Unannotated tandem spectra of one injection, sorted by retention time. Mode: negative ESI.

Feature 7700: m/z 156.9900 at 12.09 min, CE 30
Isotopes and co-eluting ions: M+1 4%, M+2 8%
59.0127 = 100

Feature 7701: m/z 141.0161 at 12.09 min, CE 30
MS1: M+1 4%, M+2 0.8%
59.0127 = 100
62.0416 = 6
69.9024 = 6
89.8676 = 6
100.8911 = 7

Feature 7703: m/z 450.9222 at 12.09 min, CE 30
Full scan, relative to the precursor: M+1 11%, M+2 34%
59.0128 = 100
156.9900 = 89
172.9571 = 8
194.9392 = 16
254.9063 = 26
274.9059 = 3
292.8623 = 8
310.8726 = 3
390.8396 = 3

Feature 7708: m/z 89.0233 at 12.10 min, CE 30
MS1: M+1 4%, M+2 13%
57.1755 = 1
71.0128 = 2
87.0078 = 3
89.0234 = 100

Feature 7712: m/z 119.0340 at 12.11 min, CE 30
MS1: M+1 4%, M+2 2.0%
51.1349 = 69
56.1618 = 72
63.4214 = 68
65.8303 = 70
77.4854 = 75
93.4487 = 74
94.0286 = 100
94.0397 = 87
110.2638 = 74

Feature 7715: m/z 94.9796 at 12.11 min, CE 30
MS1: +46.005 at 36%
76.9689 = 100
94.9796 = 42

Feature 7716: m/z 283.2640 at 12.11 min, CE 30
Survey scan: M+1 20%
59.0127 = 2
78.9580 = 3
200.9541 = 7
201.0248 = 3
283.2641 = 100

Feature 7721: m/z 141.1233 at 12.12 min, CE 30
51.6764 = 5
59.0127 = 100
66.0269 = 4
67.3545 = 5
69.3253 = 5
73.4734 = 4
81.8320 = 5
90.5234 = 5
107.2814 = 6

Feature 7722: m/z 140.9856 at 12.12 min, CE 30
59.0127 = 100
63.9161 = 4
85.8836 = 3
117.1212 = 4

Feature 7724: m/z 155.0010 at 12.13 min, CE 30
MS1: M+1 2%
59.0127 = 100

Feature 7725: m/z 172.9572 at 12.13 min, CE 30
154.9465 = 100
172.9572 = 14

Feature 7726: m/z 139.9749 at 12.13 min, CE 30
59.0127 = 100

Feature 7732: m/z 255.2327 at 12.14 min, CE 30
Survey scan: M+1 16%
59.0127 = 16
154.9465 = 26
156.9900 = 1
172.9572 = 26
176.9287 = 2
194.9394 = 4
255.2328 = 100

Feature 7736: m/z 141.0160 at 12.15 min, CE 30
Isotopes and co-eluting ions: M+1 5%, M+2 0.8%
59.0128 = 100
82.6444 = 6
83.0098 = 7
85.5976 = 7
92.6719 = 7
96.1498 = 7
115.7477 = 8
119.4326 = 7
132.6643 = 7
137.8000 = 7

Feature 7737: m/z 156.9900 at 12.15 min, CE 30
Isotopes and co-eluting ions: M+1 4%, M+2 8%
59.0127 = 100

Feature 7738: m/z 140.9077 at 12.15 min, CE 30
53.1285 = 4
54.6346 = 4
59.0127 = 100
60.7317 = 4
72.4763 = 4
77.5113 = 6
84.0058 = 5
85.3710 = 5
95.7283 = 4
102.8735 = 4

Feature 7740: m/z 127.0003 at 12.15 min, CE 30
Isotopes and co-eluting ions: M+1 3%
53.2241 = 9
57.2188 = 10
59.0127 = 100
68.0215 = 11
70.4130 = 10
70.8758 = 9
85.3863 = 9
95.7888 = 10
110.5482 = 11
114.5262 = 10

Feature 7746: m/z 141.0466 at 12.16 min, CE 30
51.9050 = 5
59.0127 = 100
81.0552 = 5
102.9170 = 5
125.8497 = 5
127.0159 = 5

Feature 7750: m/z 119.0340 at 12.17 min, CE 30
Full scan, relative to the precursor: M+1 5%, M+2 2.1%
52.6367 = 49
59.0127 = 100
69.8269 = 51
72.6828 = 56
101.3729 = 57
106.6569 = 56
111.0809 = 55

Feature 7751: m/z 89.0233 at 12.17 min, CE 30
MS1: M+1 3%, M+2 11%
71.0128 = 2
80.1048 = 1
85.8870 = 1
87.0077 = 3
89.0234 = 100

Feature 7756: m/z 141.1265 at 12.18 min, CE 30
50.0327 = 6
52.8547 = 5
59.0127 = 100
70.1776 = 7
71.3890 = 5
87.3468 = 5
88.1993 = 5
91.9730 = 6
94.4755 = 5

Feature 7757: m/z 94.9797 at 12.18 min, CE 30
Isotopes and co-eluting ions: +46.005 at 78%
76.9690 = 100
94.9796 = 41

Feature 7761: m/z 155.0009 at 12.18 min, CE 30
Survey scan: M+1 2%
59.0128 = 100

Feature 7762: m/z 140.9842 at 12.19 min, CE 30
59.0128 = 100
71.1128 = 5
73.8023 = 6
81.6026 = 5
94.4141 = 5
121.3580 = 5

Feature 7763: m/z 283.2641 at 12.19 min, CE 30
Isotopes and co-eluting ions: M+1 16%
59.0127 = 6
78.9580 = 12
141.0160 = 1
200.9542 = 27
201.0251 = 4
283.2642 = 100

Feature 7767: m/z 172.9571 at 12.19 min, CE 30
154.9465 = 100
172.9572 = 14

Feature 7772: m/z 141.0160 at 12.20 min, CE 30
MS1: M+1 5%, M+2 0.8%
59.0127 = 100
62.4383 = 9
80.1913 = 10
88.8050 = 9
90.4737 = 10
103.9257 = 8
125.4704 = 11
134.5272 = 9

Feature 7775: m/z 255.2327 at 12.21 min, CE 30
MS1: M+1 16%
59.0127 = 4
154.9466 = 31
172.9572 = 32
176.9286 = 2
194.9393 = 5
255.2330 = 100

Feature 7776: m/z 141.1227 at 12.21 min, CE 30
57.3947 = 7
59.0128 = 100
59.6585 = 7
112.2813 = 9
117.9459 = 7
121.4493 = 7

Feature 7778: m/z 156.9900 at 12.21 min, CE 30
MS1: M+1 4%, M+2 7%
59.0127 = 100

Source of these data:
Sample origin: Mus musculus
Instrument: Thermo Q Exactive HF-X Orbitrap
Run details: extract: acetonitrile/methanol/water 4/4/2; treatment: fed (control); method: HILIC negative mode; genotype: wild type; material: Liver
Data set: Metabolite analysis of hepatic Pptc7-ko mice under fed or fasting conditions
